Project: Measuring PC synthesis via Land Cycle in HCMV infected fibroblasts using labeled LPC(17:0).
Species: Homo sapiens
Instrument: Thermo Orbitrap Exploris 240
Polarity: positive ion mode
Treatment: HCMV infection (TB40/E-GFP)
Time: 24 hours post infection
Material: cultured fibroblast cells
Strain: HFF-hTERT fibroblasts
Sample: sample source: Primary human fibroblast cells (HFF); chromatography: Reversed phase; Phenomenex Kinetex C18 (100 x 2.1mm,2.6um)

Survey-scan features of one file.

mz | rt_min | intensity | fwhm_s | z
576.417 | 26.75 | 6.9e4 | 11 | -
468.389 | 26.75 | 6.3e4 | 17 | -
425.215 | 26.76 | 1.2e5 | 16 | -
556.442 | 26.76 | 8.2e4 | 16 | 1
702.535 | 26.76 | 6.9e4 | 12 | 1
476.300 | 26.76 | 6.3e4 | 14 | -
394.353 | 26.76 | 6.0e4 | 19 | -
952.577 | 26.76 | 5.7e4 | 12 | -
403.233 | 26.78 | 1.3e5 | 19 | 1
658.510 | 26.78 | 1.1e5 | 12 | 1
864.524 | 26.78 | 7.0e4 | 11 | -
820.498 | 26.78 | 6.3e4 | 9 | 1
519.261 | 26.79 | 9.4e4 | 8 | 1
371.101 | 26.79 | 7.2e4 | 21 | -
475.297 | 26.80 | 1.9e5 | 11 | -
497.279 | 26.80 | 1.6e5 | 7 | 1
614.483 | 26.80 | 1.4e5 | 13 | 1
492.324 | 26.80 | 1.1e5 | 12 | -
500.394 | 26.82 | 2.7e5 | 13 | 1
438.379 | 26.82 | 1.1e5 | 14 | 1
251.047 | 26.82 | 1.0e5 | 22 | -
430.389 | 26.82 | 8.5e4 | 7 | -
363.172 | 26.82 | 5.5e4 | 10 | -
570.457 | 26.83 | 1.5e5 | 17 | -
628.499 | 26.83 | 9.5e4 | 12 | 1
349.295 | 26.83 | 7.2e4 | 16 | -
358.368 | 26.84 | 1.8e5 | 16 | -
355.070 | 26.84 | 6.3e4 | 30 | -
716.551 | 26.84 | 6.2e4 | 11 | -
526.431 | 26.86 | 2.1e5 | 13 | 1
482.405 | 26.86 | 1.3e5 | 16 | -
672.525 | 26.86 | 7.7e4 | 12 | 1
424.363 | 26.86 | 6.1e4 | 17 | -
396.347 | 26.87 | 7.3e4 | 17 | -
584.473 | 26.89 | 1.5e5 | 13 | 1
496.421 | 26.89 | 1.1e5 | 14 | 1
540.447 | 26.89 | 1.1e5 | 12 | -
622.515 | 26.94 | 1.0e5 | 7 | 1
258.270 | 26.95 | 2.1e5 | 20 | -
628.194 | 26.95 | 7.5e4 | 5 | 1
452.394 | 26.98 | 7.6e4 | 13 | -
257.261 | 26.98 | 6.7e4 | 25 | -
353.266 | 27.02 | 2.1e5 | 15 | -
313.274 | 27.02 | 1.5e5 | 17 | 1
511.519 | 27.02 | 1.4e5 | 16 | 1
286.301 | 27.02 | 1.0e5 | 6 | -
372.347 | 27.02 | 6.9e4 | 15 | -
278.245 | 27.04 | 5.2e5 | 20 | 1
539.551 | 27.04 | 9.5e4 | 14 | 1
398.363 | 27.08 | 4.5e5 | 16 | 1
420.345 | 27.08 | 1.2e5 | 16 | 1
282.279 | 27.09 | 1.1e5 | 17 | -
380.352 | 27.09 | 1.0e5 | 16 | -
270.279 | 27.13 | 6.5e4 | 17 | -
400.181 | 27.15 | 1.1e5 | 78 | -
702.213 | 27.15 | 1.0e5 | 5 | 1
299.062 | 27.16 | 6.2e4 | 5 | -
483.347 | 27.17 | 1.6e5 | 12 | -
279.093 | 27.17 | 6.3e4 | 11 | -
306.277 | 27.20 | 4.8e5 | 16 | -
395.226 | 27.20 | 1.0e5 | 90 | -
363.157 | 27.21 | 8.2e4 | 47 | -
422.217 | 27.21 | 6.9e4 | 61 | -
484.350 | 27.21 | 5.7e4 | 11 | -
397.331 | 27.23 | 1.1e5 | 53 | -
567.582 | 27.24 | 1.3e5 | 11 | 1
381.298 | 27.26 | 3.9e5 | 12 | 1
341.305 | 27.26 | 2.5e5 | 12 | 1
307.280 | 27.26 | 1.1e5 | 12 | -
363.253 | 27.26 | 5.7e4 | 13 | 1
359.316 | 27.27 | 1.5e5 | 12 | 1
381.167 | 27.28 | 1.7e5 | 78 | -
834.237 | 27.28 | 8.2e4 | 33 | -
310.310 | 27.30 | 8.1e4 | 10 | -
397.292 | 27.30 | 5.9e4 | 14 | -
399.178 | 27.31 | 4.8e5 | 83 | -
394.222 | 27.34 | 4.0e5 | 92 | -
776.232 | 27.34 | 1.0e5 | 4 | 1
642.566 | 27.35 | 8.4e4 | 58 | -
670.598 | 27.38 | 6.0e4 | 13 | 1
425.174 | 27.43 | 7.0e4 | 44 | -
490.389 | 27.45 | 2.1e5 | 14 | 1
404.207 | 27.45 | 1.3e5 | 88 | -
798.587 | 27.45 | 1.1e5 | 12 | 1
261.148 | 27.45 | 6.8e4 | 16 | -
803.542 | 27.46 | 3.5e5 | 9 | 1
464.373 | 27.46 | 2.5e5 | 15 | 1
435.322 | 27.46 | 1.9e5 | 13 | 1
437.273 | 27.46 | 1.0e5 | 85 | -
568.363 | 27.46 | 8.0e4 | 80 | -
425.362 | 27.46 | 7.8e4 | 5 | -
474.379 | 27.46 | 7.6e4 | 12 | -
520.363 | 27.46 | 7.0e4 | 16 | -
258.270 | 27.46 | 5.8e4 | 22 | -
371.316 | 27.48 | 2.6e5 | 12 | 1
377.215 | 27.48 | 1.3e5 | 31 | -
563.428 | 27.48 | 6.2e4 | 44 | 1
465.355 | 27.49 | 7.2e4 | 8 | -
279.159 | 27.50 | 5.7e5 | 14 | 1
441.225 | 27.50 | 3.2e5 | 87 | 1
312.326 | 27.50 | 3.0e5 | 10 | 1
393.291 | 27.50 | 2.9e5 | 14 | 1
429.240 | 27.50 | 2.1e5 | 14 | 1
558.473 | 27.50 | 1.5e5 | 49 | -
472.436 | 27.50 | 8.9e4 | 13 | -
393.297 | 27.50 | 6.3e4 | 7 | -
489.225 | 27.52 | 2.1e5 | 87 | -
480.396 | 27.52 | 7.3e4 | 12 | -
469.220 | 27.52 | 7.0e4 | 39 | -
436.269 | 27.53 | 3.5e5 | 88 | -
376.212 | 27.56 | 4.1e5 | 91 | -
934.639 | 27.56 | 1.4e5 | 4 | 1
850.250 | 27.56 | 8.6e4 | 4 | 1
360.324 | 27.57 | 2.6e5 | 10 | 1
427.173 | 27.57 | 7.1e4 | 60 | -
439.462 | 27.58 | 1.6e5 | 9 | 1
530.441 | 27.58 | 1.4e5 | 49 | 1
321.315 | 27.58 | 1.0e5 | 8 | 1
489.313 | 27.60 | 2.9e5 | 8 | 1
546.488 | 27.60 | 7.0e4 | 7 | -
590.433 | 27.60 | 5.9e4 | 9 | 1
614.535 | 27.63 | 9.0e4 | 47 | 1
209.117 | 27.67 | 2.4e5 | 11 | -
535.397 | 27.67 | 7.3e4 | 32 | -
366.373 | 27.69 | 3.3e5 | 10 | 1
419.316 | 27.72 | 4.0e5 | 15 | 1
441.298 | 27.72 | 2.2e5 | 14 | 1
506.420 | 27.72 | 5.5e4 | 14 | -
520.436 | 27.74 | 2.4e5 | 12 | 1
586.504 | 27.74 | 2.3e5 | 17 | 1
502.410 | 27.76 | 5.2e5 | 11 | 1
507.366 | 27.76 | 2.8e5 | 10 | 1
341.269 | 27.76 | 1.5e5 | 9 | 1
369.300 | 27.78 | 1.7e5 | 22 | 1
209.117 | 27.86 | 1.4e5 | 9 | -
513.843 | 28.04 | 2.1e5 | 3 | -
209.117 | 29.02 | 6.5e4 | 41 | -
